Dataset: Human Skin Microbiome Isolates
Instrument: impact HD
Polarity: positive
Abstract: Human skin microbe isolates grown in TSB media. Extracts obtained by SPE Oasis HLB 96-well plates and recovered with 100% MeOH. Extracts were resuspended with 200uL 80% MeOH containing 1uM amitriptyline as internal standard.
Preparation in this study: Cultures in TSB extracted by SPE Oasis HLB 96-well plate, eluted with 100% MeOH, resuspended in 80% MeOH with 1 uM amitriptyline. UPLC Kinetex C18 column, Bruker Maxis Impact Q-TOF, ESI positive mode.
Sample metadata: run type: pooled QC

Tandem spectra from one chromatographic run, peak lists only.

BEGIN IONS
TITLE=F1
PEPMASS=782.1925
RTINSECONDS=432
782.192 100
357.058 37
356.060 28
355.060 25
299.050 20
301.047 17
358.059 15
361.017 15
300.050 14
223.046 12
360.020 11
359.020 10
284.997 10
373.089 9
END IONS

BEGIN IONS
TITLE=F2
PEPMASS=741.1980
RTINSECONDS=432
299.049 100
359.018 52
281.037 30
300.050 30
167.032 29
239.078 29
149.020 29
415.029 22
225.025 20
360.019 18
301.047 17
355.060 17
344.966 17
341.008 14
END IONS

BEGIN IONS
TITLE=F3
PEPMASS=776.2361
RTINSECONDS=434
355.060 100
299.049 51
359.019 41
356.061 37
223.046 31
284.996 27
371.092 25
357.058 22
429.082 19
281.037 15
225.026 15
300.050 13
360.020 13
341.008 12
END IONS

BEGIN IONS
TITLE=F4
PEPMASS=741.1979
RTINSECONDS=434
299.049 100
359.019 54
167.032 35
281.037 31
149.020 30
239.078 29
300.049 29
415.029 26
225.025 24
360.019 20
355.060 18
341.007 17
344.967 16
301.048 15
END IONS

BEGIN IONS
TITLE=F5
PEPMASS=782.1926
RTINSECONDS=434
782.192 100
357.058 34
355.060 24
356.061 24
299.050 17
358.059 16
361.017 15
301.047 14
223.045 12
300.050 11
360.020 9
359.019 9
284.996 9
373.090 8
END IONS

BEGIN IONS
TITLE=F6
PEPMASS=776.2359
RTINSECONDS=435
355.060 100
299.049 48
359.019 41
356.061 36
223.045 32
284.996 29
371.092 25
357.058 21
429.082 20
281.037 15
225.026 14
300.050 13
360.020 13
341.007 13
END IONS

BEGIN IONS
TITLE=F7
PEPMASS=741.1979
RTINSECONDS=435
299.049 100
359.019 51
167.032 32
149.020 30
281.037 29
300.049 29
239.078 27
415.029 22
225.025 22
360.019 18
355.060 18
344.967 17
301.047 13
341.007 13
END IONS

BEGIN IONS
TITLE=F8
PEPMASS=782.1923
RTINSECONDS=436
782.192 100
357.058 31
356.061 23
355.061 22
299.049 17
358.058 15
301.047 14
361.018 14
300.050 11
223.046 10
359.019 9
360.020 9
284.996 8
286.995 8
END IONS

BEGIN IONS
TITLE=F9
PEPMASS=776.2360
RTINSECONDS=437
355.060 100
299.049 50
359.019 42
356.061 37
223.046 32
284.996 28
371.092 24
357.058 22
429.082 20
281.037 16
300.049 14
360.020 14
225.026 13
341.007 12
END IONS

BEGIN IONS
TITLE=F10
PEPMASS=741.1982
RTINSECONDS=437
299.049 100
359.019 53
167.032 34
300.050 28
149.020 28
239.078 28
281.037 27
415.029 23
225.025 21
360.019 18
344.966 18
301.047 17
355.060 17
341.007 14
END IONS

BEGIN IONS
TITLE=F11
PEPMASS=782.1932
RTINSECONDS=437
782.192 100
357.059 29
356.061 21
355.060 20
299.049 14
358.059 14
361.017 13
301.048 13
300.050 10
223.045 10
359.020 9
284.996 8
360.019 8
373.089 8
END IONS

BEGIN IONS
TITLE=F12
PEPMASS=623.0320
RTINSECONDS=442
540.004 100
623.031 80
477.985 39
558.015 34
393.963 24
475.990 23
455.983 22
413.971 14
415.966 14
331.942 12
351.950 9
541.007 9
289.930 8
457.978 7
END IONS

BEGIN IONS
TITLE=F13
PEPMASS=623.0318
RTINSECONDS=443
540.004 100
623.031 79
477.985 42
558.016 32
393.963 26
475.989 23
455.982 21
413.970 17
415.966 15
331.943 14
351.950 11
541.006 10
289.929 8
457.978 7
END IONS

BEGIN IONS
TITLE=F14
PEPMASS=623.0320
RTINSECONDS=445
540.004 100
623.032 86
477.985 39
558.015 31
393.964 26
475.989 22
455.982 22
413.971 16
415.965 14
331.944 13
351.950 10
541.005 10
289.930 8
457.977 6
END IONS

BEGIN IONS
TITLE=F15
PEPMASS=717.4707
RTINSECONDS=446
194.982 100
237.062 49
355.060 43
359.018 24
299.049 16
429.084 14
523.471 13
223.045 12
284.994 11
356.060 11
524.473 10
495.260 9
717.468 9
357.058 9
END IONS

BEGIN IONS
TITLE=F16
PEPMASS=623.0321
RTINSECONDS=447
540.004 100
623.032 88
477.985 37
558.014 30
393.963 26
475.990 25
455.981 21
413.969 16
415.966 15
331.944 13
541.007 10
351.951 10
289.931 7
457.978 7
END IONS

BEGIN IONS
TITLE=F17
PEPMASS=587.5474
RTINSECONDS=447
587.548 100
558.012 12
310.296 4
586.045 3
475.991 2
413.967 2
END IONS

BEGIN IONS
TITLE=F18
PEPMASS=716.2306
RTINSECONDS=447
194.982 100
355.061 57
237.062 52
359.020 40
299.049 28
284.997 23
356.062 23
429.082 22
223.045 18
523.469 16
371.094 15
225.025 12
238.063 12
360.018 11
END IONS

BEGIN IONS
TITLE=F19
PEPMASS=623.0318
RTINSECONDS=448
540.004 100
623.032 83
477.984 40
558.014 31
393.963 25
475.989 23
455.981 21
413.970 15
415.965 15
331.942 13
351.949 10
541.005 8
457.978 7
289.929 7
END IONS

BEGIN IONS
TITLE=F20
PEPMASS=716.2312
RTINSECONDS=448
355.060 100
237.062 97
194.982 82
359.017 50
299.048 42
429.081 35
356.061 29
284.995 28
371.092 26
223.046 23
238.063 23
357.058 19
523.470 17
360.021 17
END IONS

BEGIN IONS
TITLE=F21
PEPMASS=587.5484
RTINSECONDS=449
587.548 100
558.013 6
586.047 1
559.008 1
311.284 1
475.984 1
END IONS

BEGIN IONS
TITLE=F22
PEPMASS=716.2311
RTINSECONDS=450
237.063 100
355.061 86
359.019 57
194.983 51
299.049 45
356.062 38
284.997 35
429.082 28
223.046 23
360.019 23
238.064 21
357.059 18
371.093 18
225.025 17
END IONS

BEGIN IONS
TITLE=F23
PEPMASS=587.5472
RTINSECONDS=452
587.547 100
558.016 8
455.981 2
310.299 2
585.436 1
END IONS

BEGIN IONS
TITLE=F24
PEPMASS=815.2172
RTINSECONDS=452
355.060 100
299.049 68
239.078 45
356.061 38
359.019 34
167.032 29
300.049 24
284.996 23
357.058 23
225.024 20
415.029 19
221.066 18
149.019 17
344.965 16
END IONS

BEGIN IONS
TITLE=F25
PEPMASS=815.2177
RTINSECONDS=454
355.060 100
299.049 66
239.078 50
356.060 45
359.019 33
284.996 32
225.024 25
167.033 23
221.066 20
357.056 20
415.031 19
281.036 17
149.020 16
300.050 14
END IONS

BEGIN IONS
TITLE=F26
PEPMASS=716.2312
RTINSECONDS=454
194.983 100
237.062 33
355.059 32
359.021 18
523.470 17
299.049 14
429.082 11
223.046 10
284.995 9
356.067 9
371.093 8
225.025 7
149.019 7
357.055 7
END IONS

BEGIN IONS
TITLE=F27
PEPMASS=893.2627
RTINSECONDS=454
355.060 100
356.061 39
359.019 34
299.049 30
357.059 24
429.081 21
371.093 20
223.046 15
239.078 14
149.020 12
167.033 12
284.995 12
360.020 11
281.037 9
END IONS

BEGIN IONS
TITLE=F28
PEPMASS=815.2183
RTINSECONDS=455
355.060 100
299.049 65
239.079 48
356.060 33
359.020 29
284.996 27
149.020 24
167.032 24
357.058 21
225.025 19
300.049 18
415.030 18
221.065 18
281.037 15
END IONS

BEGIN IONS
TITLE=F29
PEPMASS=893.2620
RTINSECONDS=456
355.060 100
299.049 35
356.061 34
359.019 33
371.091 22
357.058 21
429.082 21
284.996 16
223.046 14
239.078 14
360.020 12
167.032 11
225.025 10
372.092 9
END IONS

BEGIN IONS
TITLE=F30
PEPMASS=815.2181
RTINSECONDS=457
355.060 100
299.049 74
239.078 50
356.061 36
359.019 33
284.996 32
167.032 24
149.020 22
225.024 22
357.058 20
221.067 19
300.049 19
415.028 17
281.036 16
END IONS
